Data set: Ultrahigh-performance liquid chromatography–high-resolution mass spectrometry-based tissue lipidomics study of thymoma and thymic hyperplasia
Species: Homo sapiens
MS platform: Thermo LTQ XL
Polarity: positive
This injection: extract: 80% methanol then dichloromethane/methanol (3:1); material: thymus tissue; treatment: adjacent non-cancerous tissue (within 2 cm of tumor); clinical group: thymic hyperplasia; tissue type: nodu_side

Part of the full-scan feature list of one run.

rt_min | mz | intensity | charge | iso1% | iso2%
9.86 | 384.336 | 9.1e3 | 1 | 35 | -
9.88 | 132.102 | 7.0e4 | - | - | -
9.88 | 384.358 | 9.9e3 | 1 | 17 | 18
9.90 | 102.127 | 7.4e5 | - | - | -
9.90 | 174.160 | 1.0e5 | - | - | -
9.90 | 429.395 | 9.7e3 | 1 | 29 | -
9.90 | 429.419 | 9.7e3 | - | - | -
9.95 | 177.034 | 1.2e5 | - | - | -
9.95 | 118.086 | 9.5e4 | - | - | -
10.02 | 132.102 | 7.4e4 | 1 | 4 | -
10.04 | 102.127 | 6.7e5 | - | - | -
10.06 | 384.337 | 9.0e3 | - | - | -
10.08 | 102.127 | 7.2e5 | - | - | -
10.08 | 121.122 | 1.6e5 | - | - | -
10.11 | 174.160 | 1.0e5 | - | - | -
10.13 | 429.419 | 1.1e4 | - | - | -
10.19 | 102.127 | 7.2e5 | - | - | -
10.22 | 114.066 | 3.2e4 | - | - | -
10.24 | 118.086 | 9.6e4 | - | - | -
10.26 | 429.395 | 7.8e3 | 1 | 30 | -
10.28 | 103.111 | 3.5e4 | - | - | -
10.28 | 384.359 | 1.1e4 | - | - | -
10.29 | 102.127 | 7.2e5 | - | - | -
10.37 | 132.102 | 7.0e4 | - | - | -
10.39 | 174.160 | 1.1e5 | - | - | -
10.39 | 167.013 | 8.8e4 | - | - | -
10.40 | 118.086 | 9.2e4 | - | - | -
10.48 | 132.102 | 7.1e4 | - | - | -
10.51 | 121.122 | 1.6e5 | - | - | -
10.51 | 114.066 | 3.3e4 | - | - | -
10.60 | 121.122 | 1.7e5 | 1 | 5 | -
10.60 | 118.086 | 9.6e4 | - | - | -
10.66 | 138.055 | 4.7e4 | - | - | -
10.68 | 102.127 | 7.3e5 | - | - | -
10.69 | 174.160 | 1.0e5 | - | - | -
10.71 | 102.128 | 7.0e5 | - | - | -
10.75 | 102.127 | 7.2e5 | - | - | -
10.75 | 384.337 | 1.3e4 | 1 | 32 | -
10.75 | 429.395 | 1.2e4 | - | - | -
10.75 | 429.419 | 1.1e4 | - | - | -
10.77 | 102.127 | 7.5e5 | - | - | -
10.78 | 118.086 | 9.8e4 | - | - | -
10.80 | 102.127 | 7.1e5 | - | - | -
10.84 | 132.102 | 7.8e4 | - | - | -
10.84 | 116.143 | 5.6e4 | - | - | -
10.86 | 102.127 | 7.1e5 | - | - | -
10.91 | 102.127 | 7.1e5 | - | - | -
10.98 | 102.128 | 7.1e5 | - | - | -
11.00 | 113.107 | 5.0e4 | 1 | 3 | -
11.08 | 171.149 | 7.4e4 | - | - | -
11.08 | 429.395 | 1.1e4 | 1 | 33 | -
11.09 | 121.122 | 1.7e5 | - | - | -
11.13 | 384.337 | 9.8e3 | - | - | -
11.15 | 102.127 | 7.3e5 | - | - | -
11.15 | 118.086 | 9.7e4 | - | - | -
11.15 | 171.149 | 7.4e4 | - | - | -
11.18 | 174.160 | 1.0e5 | - | - | -
11.18 | 189.102 | 2.8e4 | - | - | -
11.18 | 102.126 | 1.1e4 | - | - | -
11.18 | 429.391 | 8.6e3 | - | - | -
11.26 | 384.335 | 8.5e3 | - | - | -
11.29 | 132.102 | 7.6e4 | - | - | -
11.31 | 171.149 | 7.1e4 | - | - | -
11.33 | 103.131 | 4.8e4 | - | - | -
11.38 | 102.127 | 7.5e5 | - | - | -
11.40 | 118.086 | 9.5e4 | - | - | -
11.42 | 102.127 | 7.0e5 | - | - | -
11.42 | 384.337 | 8.8e3 | - | - | -
11.46 | 429.391 | 8.3e3 | - | - | -
11.55 | 102.127 | 7.2e5 | - | - | -
11.56 | 167.013 | 8.4e4 | - | - | -
11.58 | 102.127 | 7.2e5 | - | - | -
11.58 | 132.102 | 7.4e4 | - | - | -
11.58 | 384.360 | 1.1e4 | - | - | -
11.58 | 429.419 | 9.5e3 | - | - | -
11.62 | 189.102 | 3.0e4 | - | - | -
11.64 | 102.127 | 7.5e5 | - | - | -
11.64 | 121.122 | 1.7e5 | - | - | -
11.64 | 177.034 | 1.2e5 | - | - | -
11.64 | 123.055 | 4.4e4 | - | - | -
11.65 | 429.395 | 9.3e3 | - | - | -
11.69 | 102.127 | 7.3e5 | - | - | -
11.69 | 118.086 | 9.4e4 | - | - | -
11.71 | 174.160 | 1.1e5 | - | - | -
11.71 | 186.044 | 9.7e4 | - | - | -
11.71 | 384.337 | 1.1e4 | 1 | 34 | -
11.78 | 177.034 | 1.1e5 | - | - | -
11.82 | 102.127 | 7.3e5 | - | - | -
11.83 | 121.122 | 1.9e5 | - | - | -
11.83 | 118.086 | 9.1e4 | - | - | -
11.83 | 132.102 | 7.1e4 | - | - | -
11.85 | 102.127 | 7.3e5 | - | - | -
11.89 | 118.086 | 9.5e4 | - | - | -
11.91 | 384.356 | 1.3e4 | - | - | -
11.92 | 429.395 | 1.0e4 | - | - | -
11.98 | 102.127 | 6.7e5 | - | - | -
12.00 | 177.034 | 1.1e5 | - | - | -
12.03 | 102.127 | 7.4e5 | - | - | -
12.03 | 132.102 | 6.8e4 | - | - | -
12.11 | 132.102 | 7.4e4 | - | - | -
12.14 | 121.122 | 1.4e5 | - | - | -
12.16 | 102.126 | 1.1e4 | - | - | -
12.20 | 102.127 | 7.2e5 | - | - | -
12.20 | 384.336 | 1.3e4 | - | - | -
12.22 | 118.086 | 9.3e4 | - | - | -
12.29 | 102.127 | 6.8e5 | - | - | -
12.32 | 121.122 | 1.5e5 | - | - | -
12.34 | 102.127 | 7.3e5 | - | - | -
12.34 | 177.034 | 1.2e5 | - | - | -
12.34 | 118.086 | 9.2e4 | - | - | -
12.40 | 102.126 | 8.8e3 | - | - | -
12.41 | 121.122 | 1.7e5 | - | - | -
12.45 | 113.107 | 5.0e4 | - | - | -
12.49 | 102.127 | 7.2e5 | - | - | -
12.52 | 384.336 | 1.1e4 | 1 | 34 | -
12.54 | 167.013 | 8.3e4 | - | - | -
12.56 | 102.127 | 6.9e5 | - | - | -
12.56 | 121.122 | 1.7e5 | - | - | -
12.58 | 429.416 | 8.4e3 | - | - | -
12.60 | 102.127 | 7.3e5 | - | - | -
12.60 | 118.086 | 9.3e4 | - | - | -
12.60 | 132.102 | 7.8e4 | - | - | -
12.63 | 102.127 | 7.2e5 | - | - | -
12.65 | 171.149 | 7.5e4 | - | - | -
12.67 | 102.127 | 7.1e5 | - | - | -
12.74 | 121.122 | 1.7e5 | - | - | -
12.78 | 121.122 | 1.7e5 | - | - | -
12.87 | 118.086 | 9.3e4 | - | - | -
12.88 | 102.127 | 7.5e5 | - | - | -
12.90 | 125.986 | 3.3e4 | - | - | -
12.92 | 121.122 | 1.7e5 | - | - | -
12.92 | 384.335 | 9.8e3 | - | - | -
12.94 | 102.127 | 7.0e5 | - | - | -
12.98 | 102.127 | 7.3e5 | - | - | -
12.98 | 186.044 | 9.6e4 | - | - | -
12.99 | 429.419 | 1.0e4 | 1 | 21 | -
13.01 | 151.035 | 1.3e4 | - | - | -
13.03 | 121.122 | 1.7e5 | - | - | -
13.08 | 167.013 | 8.4e4 | - | - | -
13.08 | 132.102 | 7.5e4 | - | - | -
13.08 | 384.337 | 9.5e3 | - | - | -
13.10 | 138.055 | 4.6e4 | - | - | -
13.14 | 118.086 | 9.5e4 | - | - | -
13.17 | 102.127 | 7.3e5 | - | - | -
13.17 | 429.393 | 9.2e3 | - | - | -
13.27 | 102.128 | 7.0e5 | - | - | -
13.27 | 121.122 | 1.6e5 | - | - | -
13.32 | 132.102 | 7.3e4 | - | - | -
13.37 | 102.127 | 7.2e5 | - | - | -
13.43 | 384.360 | 8.6e3 | - | - | -
13.52 | 102.129 | 1.1e4 | - | - | -
13.56 | 121.122 | 1.8e5 | - | - | -
13.59 | 118.086 | 9.4e4 | - | - | -
13.65 | 103.111 | 3.9e4 | - | - | -
13.66 | 102.127 | 7.4e5 | - | - | -
13.70 | 132.102 | 7.4e4 | - | - | -
13.72 | 121.122 | 1.7e5 | - | - | -
13.74 | 102.127 | 7.3e5 | - | - | -
13.74 | 429.397 | 1.3e4 | - | - | -
13.75 | 429.418 | 9.6e3 | - | - | -
13.79 | 116.143 | 5.9e4 | - | - | -
13.81 | 121.122 | 2.3e5 | - | - | -
13.84 | 102.127 | 7.7e5 | - | - | -
13.86 | 118.086 | 9.9e4 | - | - | -
13.90 | 384.356 | 1.8e4 | 1 | 17 | -
13.90 | 384.336 | 1.8e4 | 1 | 22 | -
13.93 | 132.102 | 7.2e4 | - | - | -
13.98 | 429.396 | 1.8e4 | - | - | -
14.00 | 121.122 | 2.3e5 | - | - | -
14.04 | 102.127 | 7.5e5 | - | - | -
14.11 | 132.102 | 7.9e4 | - | - | -
14.14 | 102.127 | 7.3e5 | - | - | -
14.17 | 102.127 | 8.0e5 | - | - | -
14.19 | 118.086 | 9.3e4 | - | - | -
14.19 | 384.336 | 1.8e4 | - | - | -
14.19 | 429.418 | 1.4e4 | 1 | 28 | -
14.19 | 429.392 | 1.3e4 | - | - | -
14.23 | 121.122 | 3.0e5 | - | - | -
14.24 | 384.331 | 8.1e3 | - | - | -
14.26 | 102.127 | 7.8e5 | - | - | -
14.26 | 429.425 | 7.6e3 | - | - | -
14.30 | 118.086 | 1.0e5 | - | - | -
14.31 | 102.127 | 8.0e5 | - | - | -
14.31 | 198.216 | 9.1e3 | - | - | -
14.33 | 121.122 | 3.5e5 | - | - | -
14.35 | 102.127 | 8.2e5 | - | - | -
14.35 | 189.102 | 3.8e4 | - | - | -
14.35 | 675.675 | 9.5e3 | - | - | -
14.38 | 186.044 | 9.8e4 | - | - | -
14.38 | 103.111 | 7.8e4 | - | - | -
14.38 | 102.091 | 5.5e4 | - | - | -
14.40 | 205.075 | 2.1e4 | - | - | -
14.43 | 121.122 | 4.0e5 | - | - | -
14.43 | 198.213 | 9.6e3 | - | - | -
14.45 | 102.127 | 8.3e5 | - | - | -
14.45 | 429.419 | 1.5e4 | - | - | -
14.50 | 384.337 | 1.8e4 | - | - | -
14.50 | 384.358 | 1.8e4 | - | - | -
14.52 | 522.596 | 1.0e4 | - | - | -
14.52 | 766.655 | 7.7e3 | 1 | 51 | -
14.55 | 102.127 | 8.1e5 | - | - | -
14.55 | 186.044 | 9.5e4 | - | - | -
14.57 | 177.034 | 1.6e5 | - | - | -
14.57 | 174.160 | 1.2e5 | - | - | -
14.59 | 102.127 | 8.6e5 | - | - | -
14.59 | 118.086 | 1.1e5 | - | - | -
14.59 | 429.395 | 1.4e4 | 1 | 25 | -
14.60 | 132.102 | 1.0e5 | - | - | -
14.60 | 709.515 | 5.7e4 | - | - | -
14.60 | 238.095 | 9.6e3 | - | - | -
14.60 | 198.214 | 9.6e3 | - | - | -
14.64 | 134.987 | 1.0e4 | - | - | -
14.67 | 338.331 | 1.1e4 | 1 | 34 | -
14.71 | 121.122 | 4.1e5 | - | - | -
14.72 | 116.143 | 6.2e4 | - | - | -
14.74 | 121.122 | 4.4e5 | - | - | -
14.74 | 103.111 | 9.4e4 | - | - | -
14.74 | 764.639 | 7.7e3 | - | - | -
14.76 | 614.571 | 9.0e3 | - | - | -
14.77 | 102.127 | 8.5e5 | - | - | -
14.77 | 118.086 | 1.1e5 | - | - | -
14.79 | 710.517 | 1.1e4 | 1 | 27 | -
14.81 | 708.513 | 1.8e5 | - | - | -
14.81 | 170.066 | 5.3e4 | - | - | -
14.81 | 384.357 | 2.3e4 | - | - | -
14.81 | 384.337 | 1.8e4 | - | - | -
14.83 | 656.581 | 1.0e4 | - | - | -
14.84 | 103.111 | 9.8e4 | - | - | -
14.84 | 680.481 | 8.4e4 | 1 | 33 | -
14.84 | 223.149 | 1.3e4 | - | - | -
14.86 | 102.128 | 8.5e5 | - | - | -
14.86 | 663.452 | 9.8e3 | - | - | -
14.88 | 121.122 | 4.7e5 | - | - | -
14.88 | 118.086 | 1.1e5 | - | - | -
14.88 | 198.217 | 9.1e3 | - | - | -
14.89 | 171.149 | 8.0e4 | - | - | -
14.95 | 103.111 | 1.0e5 | - | - | -
14.95 | 772.273 | 7.6e3 | - | - | -
14.96 | 102.128 | 8.3e5 | - | - | -
14.96 | 174.160 | 1.2e5 | - | - | -
15.00 | 102.127 | 8.4e5 | - | - | -
15.00 | 121.122 | 4.7e5 | - | - | -
15.01 | 116.143 | 6.7e4 | - | - | -
15.01 | 157.134 | 9.8e3 | - | - | -
15.03 | 198.206 | 8.6e3 | - | - | -
15.05 | 103.111 | 1.0e5 | - | - | -
15.05 | 189.097 | 2.5e4 | - | - | -
15.06 | 102.128 | 8.0e5 | - | - | -
15.10 | 102.127 | 8.5e5 | - | - | -
15.12 | 121.122 | 4.9e5 | - | - | -
15.13 | 384.336 | 1.7e4 | - | - | -
15.15 | 384.339 | 1.8e4 | - | - | -
15.15 | 429.426 | 7.9e3 | - | - | -
15.17 | 118.086 | 1.1e5 | - | - | -
15.20 | 384.357 | 2.2e4 | - | - | -
15.24 | 670.633 | 8.5e3 | 1 | 36 | -
15.24 | 598.576 | 8.4e3 | - | - | -
15.27 | 103.111 | 1.2e5 | - | - | -
15.27 | 102.091 | 6.7e4 | - | - | -
15.27 | 642.602 | 2.5e4 | 1 | 42 | -
15.27 | 647.557 | 9.6e3 | 1 | 46 | -
15.29 | 102.130 | 8.8e3 | - | - | -
15.30 | 846.291 | 1.3e4 | - | - | -
15.32 | 102.127 | 8.2e5 | - | - | -
15.32 | 189.102 | 4.5e4 | - | - | -
15.32 | 198.209 | 9.7e3 | - | - | -
15.34 | 848.288 | 8.4e3 | - | - | -
15.35 | 118.086 | 1.2e5 | - | - | -
15.35 | 847.293 | 1.1e4 | 1 | 69 | -
15.37 | 102.126 | 1.3e4 | - | - | -
15.39 | 103.111 | 1.2e5 | - | - | -
15.39 | 684.613 | 1.5e4 | 1 | 57 | -
15.44 | 116.143 | 6.9e4 | - | - | -
15.44 | 384.336 | 2.1e4 | 1 | 27 | -
15.44 | 429.421 | 1.3e4 | - | - | -
15.44 | 384.331 | 8.4e3 | - | - | -
15.46 | 102.127 | 9.1e5 | - | - | -
15.49 | 121.122 | 5.8e5 | - | - | -
15.49 | 103.111 | 1.3e5 | - | - | -
15.51 | 102.127 | 8.3e5 | - | - | -
15.51 | 251.144 | 1.8e4 | - | - | -
15.54 | 102.127 | 9.1e5 | - | - | -
15.54 | 174.160 | 1.2e5 | - | - | -
15.54 | 118.086 | 1.2e5 | - | - | -
15.56 | 384.337 | 2.5e4 | - | - | -
15.56 | 932.791 | 8.7e3 | - | - | -
15.57 | 121.122 | 5.9e5 | - | - | -
15.61 | 102.129 | 1.3e4 | - | - | -
15.62 | 177.034 | 1.3e5 | - | - | -
15.66 | 132.102 | 1.1e5 | - | - | -
15.66 | 429.433 | 7.5e3 | - | - | -
15.68 | 384.356 | 2.3e4 | - | - | -
15.69 | 920.310 | 1.9e4 | 1 | 86 | 70
15.71 | 121.122 | 6.2e5 | - | - | -
15.73 | 712.644 | 1.7e4 | 1 | 52 | -
15.74 | 118.086 | 1.2e5 | - | - | -
15.74 | 116.143 | 7.1e4 | - | - | -
15.74 | 384.336 | 2.1e4 | - | - | -
15.78 | 738.660 | 8.0e3 | 1 | 52 | -
15.81 | 103.111 | 1.4e5 | - | - | -
15.81 | 429.396 | 1.5e4 | - | - | -
15.83 | 121.122 | 6.4e5 | - | - | -
15.84 | 384.329 | 8.1e3 | - | - | -
15.91 | 102.127 | 9.0e5 | - | - | -
15.91 | 384.336 | 1.9e4 | - | - | -
15.91 | 916.795 | 8.2e3 | - | - | -
15.93 | 103.111 | 1.4e5 | - | - | -
15.93 | 918.811 | 1.7e4 | 1 | 60 | 22
15.93 | 864.764 | 9.3e3 | 1 | 63 | -
15.93 | 338.328 | 7.9e3 | - | - | -
15.95 | 890.779 | 1.9e4 | 1 | 48 | -
15.96 | 102.127 | 9.2e5 | - | - | -
15.96 | 174.160 | 1.2e5 | - | - | -
15.96 | 880.717 | 3.4e4 | 1 | 69 | 19
15.98 | 118.086 | 1.2e5 | - | - | -
16.00 | 102.127 | 9.3e5 | - | - | -
16.00 | 908.748 | 2.1e4 | 1 | 68 | -
16.00 | 198.211 | 9.8e3 | - | - | -
16.01 | 994.330 | 1.9e4 | 1 | 86 | 65
16.03 | 102.127 | 8.8e5 | - | - | -
16.03 | 121.122 | 6.4e5 | - | - | -
16.05 | 429.418 | 1.2e4 | - | - | -
16.05 | 384.365 | 1.1e4 | 1 | 24 | -
16.07 | 198.213 | 9.5e3 | - | - | -
16.07 | 996.338 | 9.5e3 | - | - | -
16.07 | 778.690 | 8.6e3 | 1 | 60 | -
16.08 | 102.127 | 9.2e5 | - | - | -
16.10 | 102.127 | 9.1e5 | - | - | -
16.12 | 189.102 | 5.3e4 | - | - | -
16.12 | 740.675 | 1.7e4 | 1 | 54 | -
16.13 | 121.122 | 7.1e5 | - | - | -
16.15 | 766.690 | 2.1e4 | 1 | 65 | -
16.15 | 338.333 | 8.7e3 | - | - | -
16.20 | 102.127 | 9.0e5 | - | - | -
16.20 | 121.122 | 6.2e5 | - | - | -
16.22 | 103.111 | 1.6e5 | - | - | -
16.22 | 200.079 | 7.6e3 | - | - | -
16.24 | 121.122 | 7.3e5 | - | - | -
16.24 | 792.706 | 2.7e4 | 1 | 54 | -
16.24 | 892.796 | 1.9e4 | - | - | -
16.24 | 1068.347 | 1.5e4 | 1 | 103 | 97
16.24 | 920.826 | 1.4e4 | 1 | 66 | 23
16.25 | 818.721 | 1.7e4 | 1 | 55 | -
16.25 | 924.800 | 1.2e4 | - | - | -
16.27 | 102.127 | 9.1e5 | - | - | -
16.27 | 896.769 | 2.4e4 | 1 | 61 | -
16.27 | 384.336 | 1.8e4 | 1 | 34 | -
16.27 | 754.690 | 1.2e4 | 1 | 60 | 20
16.29 | 893.798 | 1.2e4 | 1 | 20 | -
16.29 | 429.392 | 1.1e4 | - | - | -
16.30 | 116.143 | 7.5e4 | - | - | -
16.32 | 102.127 | 8.8e5 | - | - | -
16.34 | 102.127 | 8.9e5 | - | - | -
16.37 | 780.707 | 3.5e4 | 1 | 42 | -
16.39 | 102.127 | 9.2e5 | - | - | -
16.42 | 102.127 | 8.8e5 | - | - | -
16.42 | 806.722 | 3.3e4 | 1 | 43 | -
16.44 | 102.127 | 9.6e5 | - | - | -
16.44 | 384.337 | 1.9e4 | 1 | 30 | -
16.44 | 198.212 | 1.1e4 | - | - | -
16.44 | 384.371 | 9.5e3 | - | - | -
16.47 | 102.127 | 9.0e5 | - | - | -
16.47 | 1142.367 | 1.2e4 | 1 | 89 | 92
16.49 | 103.111 | 1.7e5 | - | - | -
16.49 | 138.055 | 6.8e4 | - | - | -
16.49 | 768.707 | 3.0e4 | 1 | 52 | 15
16.50 | 171.149 | 8.1e4 | - | - | -
16.50 | 102.091 | 7.0e4 | - | - | -
16.50 | 832.737 | 1.2e4 | 1 | 58 | -
16.50 | 799.677 | 8.6e3 | 1 | 56 | -
16.52 | 794.724 | 9.3e4 | 1 | 44 | 4
16.54 | 102.127 | 9.8e5 | - | - | -
16.54 | 103.111 | 1.7e5 | - | - | -
16.57 | 898.786 | 5.7e4 | - | - | -
16.57 | 872.770 | 4.2e4 | 1 | 52 | -
16.57 | 927.820 | 1.2e4 | 1 | 39 | -
16.59 | 847.756 | 1.8e4 | - | - | -
16.60 | 820.740 | 8.8e4 | 1 | 48 | 4
16.60 | 429.375 | 7.9e3 | - | - | -
16.62 | 899.788 | 3.0e4 | - | - | -
16.62 | 926.816 | 2.0e4 | - | - | -
16.64 | 102.127 | 9.8e5 | - | - | -
16.64 | 121.122 | 8.2e5 | 1 | 7 | -
16.64 | 782.723 | 4.3e4 | 1 | 44 | 12
16.64 | 846.754 | 3.7e4 | - | - | -
16.65 | 384.336 | 1.9e4 | 1 | 40 | -
16.65 | 385.342 | 9.0e3 | - | - | -
16.67 | 102.127 | 9.2e5 | - | - | -
16.67 | 808.740 | 9.8e4 | 1 | 42 | 8
16.67 | 429.397 | 1.7e4 | 1 | 24 | -
16.67 | 429.392 | 1.1e4 | 1 | 36 | 28
16.67 | 813.692 | 9.1e3 | 1 | 49 | -
16.70 | 177.034 | 1.1e5 | - | - | -
16.70 | 834.754 | 5.8e4 | 1 | 55 | -
16.74 | 116.143 | 7.2e4 | - | - | -
16.77 | 189.102 | 5.3e4 | - | - | -
16.77 | 860.768 | 1.3e4 | 1 | 56 | -
16.79 | 102.127 | 8.8e5 | - | - | -
16.79 | 121.122 | 8.2e5 | - | - | -
16.79 | 103.111 | 1.9e5 | - | - | -
